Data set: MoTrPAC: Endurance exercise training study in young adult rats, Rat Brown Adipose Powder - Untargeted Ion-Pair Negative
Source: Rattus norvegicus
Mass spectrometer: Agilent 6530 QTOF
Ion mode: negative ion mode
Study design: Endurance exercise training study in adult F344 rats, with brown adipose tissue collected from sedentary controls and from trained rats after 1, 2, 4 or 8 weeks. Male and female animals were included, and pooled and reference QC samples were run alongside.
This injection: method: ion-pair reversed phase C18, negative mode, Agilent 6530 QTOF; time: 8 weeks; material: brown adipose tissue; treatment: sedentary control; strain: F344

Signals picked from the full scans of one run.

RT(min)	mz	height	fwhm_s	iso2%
12.67	473.020	2.2e3	18	-
12.69	341.005	2.3e3	26	-
12.70	483.021	2.5e3	20	-
12.70	535.019	2.5e3	6	-
12.72	621.028	2.4e3	12	-
12.74	401.008	2.7e3	14	-
12.74	343.261	2.1e3	13	-
12.75	627.028	3.4e3	16	-
12.75	573.025	2.8e3	11	-
12.77	451.025	2.9e3	25	-
12.77	691.042	2.5e3	5	-
12.79	685.035	2.4e3	16	-
12.80	419.016	2.4e3	10	-
12.80	431.020	2.2e3	10	-
12.82	405.017	3.1e3	31	-
12.82	493.020	2.7e3	22	-
12.82	383.011	2.1e3	13	-
12.84	721.031	2.1e3	6	-
12.85	864.181	6.8e3	7	18
12.85	409.008	2.4e3	15	-
12.85	681.039	2.3e3	21	-
12.85	457.017	2.2e3	17	-
12.85	886.163	2.1e3	6	-
12.85	445.018	2.1e3	29	-
12.87	613.020	4.7e3	20	-
12.87	479.024	2.9e3	10	-
12.87	431.288	2.7e3	9	-
12.89	449.019	2.8e3	14	-
12.89	391.004	2.5e3	36	-
12.89	719.041	2.1e3	19	-
12.90	639.033	3.7e3	22	-
12.90	441.008	3.5e3	22	-
12.90	571.030	3.0e3	13	-
12.90	421.014	2.7e3	8	-
12.90	143.108	2.1e3	5	-
12.92	581.019	4.5e3	19	-
12.92	587.036	3.8e3	10	-
12.94	401.338	3.5e3	6	-
12.94	451.016	2.8e3	13	-
12.94	453.017	2.3e3	17	-
12.94	387.016	2.1e3	17	-
12.94	400.246	2.1e3	6	-
12.97	551.032	5.3e3	13	-
12.97	697.046	2.9e3	15	-
12.97	797.044	2.2e3	12	-
12.99	423.010	3.9e3	53	-
12.99	437.015	2.8e3	21	-
13.00	558.327	6.1e3	6	-
13.00	483.016	3.5e3	28	-
13.00	445.013	2.8e3	16	-
13.00	440.225	2.7e3	4	-
13.00	715.048	2.6e3	13	-
13.00	610.038	2.3e3	9	-
13.00	413.008	2.1e3	25	-
13.02	487.018	5.7e3	51	-
13.02	428.275	4.1e3	6	-
13.02	439.006	3.4e3	39	-
13.02	717.035	2.7e3	11	-
13.02	747.047	2.5e3	20	-
13.02	616.037	2.1e3	24	-
13.02	588.040	2.1e3	19	-
13.02	1023.116	2.1e3	5	-
13.04	719.036	3.2e3	8	-
13.04	759.033	2.9e3	20	-
13.04	447.012	2.8e3	9	-
13.05	465.016	4.0e3	33	-
13.05	469.017	3.7e3	47	-
13.05	570.029	2.6e3	28	-
13.05	429.016	2.4e3	22	-
13.05	351.004	2.4e3	32	-
13.05	443.012	2.3e3	14	-
13.05	425.004	2.2e3	7	-
13.05	811.052	2.1e3	11	-
13.07	479.019	3.5e3	37	-
13.07	435.008	2.8e3	7	-
13.07	654.035	2.1e3	12	-
13.07	363.005	2.1e3	12	-
13.07	520.020	2.1e3	13	-
13.08	515.022	4.5e3	25	-
13.08	463.016	3.1e3	29	-
13.08	453.011	3.1e3	44	-
13.08	644.031	2.4e3	8	-
13.08	356.998	2.1e3	13	-
13.08	214.181	2.1e3	38	-
13.10	143.108	5.8e3	5	-
13.10	493.021	3.9e3	24	-
13.10	332.183	3.1e3	5	-
13.10	401.338	2.9e3	8	-
13.10	638.038	2.3e3	20	-
13.12	385.271	4.4e3	7	-
13.12	552.022	2.3e3	16	-
13.13	251.096	9.9e3	4	-
13.13	641.036	5.4e3	62	-
13.13	577.028	5.1e3	65	-
13.13	545.026	4.9e3	54	-
13.13	415.009	2.3e3	20	-
13.15	587.028	5.6e3	28	-
13.15	533.027	5.6e3	29	-
13.15	563.024	5.3e3	38	-
13.15	561.026	5.2e3	54	-
13.15	517.017	4.6e3	42	-
13.15	511.019	4.5e3	48	-
13.15	687.043	3.9e3	11	-
13.15	749.043	3.2e3	14	-
13.15	465.012	3.1e3	14	-
13.15	413.004	2.9e3	36	-
13.15	574.031	2.2e3	14	-
13.15	506.012	2.2e3	55	-
13.15	516.024	2.1e3	29	-
13.15	558.327	2.1e3	4	-
13.17	537.020	6.8e3	48	-
13.17	615.035	5.9e3	18	-
13.17	553.028	4.7e3	14	-
13.17	455.015	3.9e3	46	-
13.17	731.040	3.9e3	24	-
13.17	445.009	3.4e3	25	-
13.17	699.045	3.3e3	27	-
13.17	431.009	2.8e3	25	-
13.17	375.179	2.7e3	5	-
13.17	461.016	2.7e3	32	-
13.18	583.031	7.1e3	37	-
13.18	378.153	6.3e3	4	-
13.18	595.027	6.2e3	69	-
13.18	547.026	5.9e3	33	-
13.18	543.024	4.9e3	54	-
13.18	499.018	4.9e3	51	87
13.18	725.033	4.0e3	20	-
13.18	513.019	3.8e3	73	-
13.18	477.015	3.8e3	51	-
13.18	459.007	3.7e3	41	-
13.18	769.039	3.5e3	7	-
13.18	638.045	2.4e3	6	-
13.18	363.002	2.1e3	6	-
13.18	417.004	2.1e3	25	-
13.20	555.017	6.1e3	55	-
13.20	523.016	4.8e3	23	-
13.20	573.031	4.6e3	33	-
13.20	463.009	3.6e3	33	-
13.20	777.045	3.0e3	22	-
13.20	447.018	2.7e3	11	-
13.20	738.052	2.3e3	17	-
13.20	560.036	2.2e3	23	-
13.20	839.052	2.1e3	5	-
13.22	551.028	6.4e3	32	-
13.22	549.019	6.0e3	58	-
13.22	589.031	4.6e3	56	-
13.22	521.021	3.7e3	29	-
13.22	443.007	2.6e3	28	-
13.22	843.047	2.4e3	26	-
13.22	520.026	2.3e3	32	-
13.22	690.042	2.2e3	14	-
13.22	688.046	2.1e3	27	-
13.23	505.014	6.6e3	52	-
13.23	503.019	4.3e3	25	-
13.23	655.040	4.3e3	27	-
13.23	571.028	4.0e3	18	-
13.23	507.021	3.7e3	17	-
13.23	481.019	3.6e3	43	-
13.23	616.038	2.6e3	7	-
13.25	575.030	5.3e3	49	-
13.25	535.020	4.9e3	31	-
13.25	435.012	2.7e3	14	-
13.25	853.043	2.3e3	26	-
13.27	569.024	7.2e3	52	-
13.27	653.039	4.5e3	45	-
13.27	506.234	4.2e3	5	-
13.27	703.049	4.0e3	13	-
13.27	489.014	3.6e3	36	-
13.27	676.187	2.6e3	4	-
13.27	867.049	2.2e3	18	-
13.27	742.043	2.2e3	15	-
13.28	519.022	6.1e3	48	-
13.28	579.028	6.1e3	54	-
13.28	565.027	5.7e3	52	-
13.28	625.031	5.4e3	42	-
13.28	593.030	5.2e3	50	-
13.28	473.009	5.1e3	51	-
13.28	529.021	4.7e3	12	-
13.28	539.024	4.5e3	48	-
13.28	497.020	4.4e3	41	-
13.28	509.011	4.4e3	28	-
13.28	667.036	4.3e3	48	-
13.28	553.020	4.3e3	47	-
13.28	525.025	4.3e3	45	-
13.28	557.029	4.1e3	57	-
13.28	457.009	3.8e3	41	-
13.28	433.010	3.6e3	56	-
13.28	628.038	3.4e3	45	-
13.28	381.000	2.7e3	41	-
13.28	449.013	2.7e3	31	-
13.28	568.021	2.6e3	15	-
13.28	845.050	2.5e3	26	-
13.28	574.021	2.5e3	18	-
13.28	863.059	2.4e3	44	-
13.28	215.165	2.3e3	5	-
13.28	393.001	2.1e3	22	-
13.28	399.001	2.1e3	34	-
13.30	515.018	5.0e3	33	-
13.30	541.022	4.4e3	22	-
13.30	471.009	3.6e3	40	-
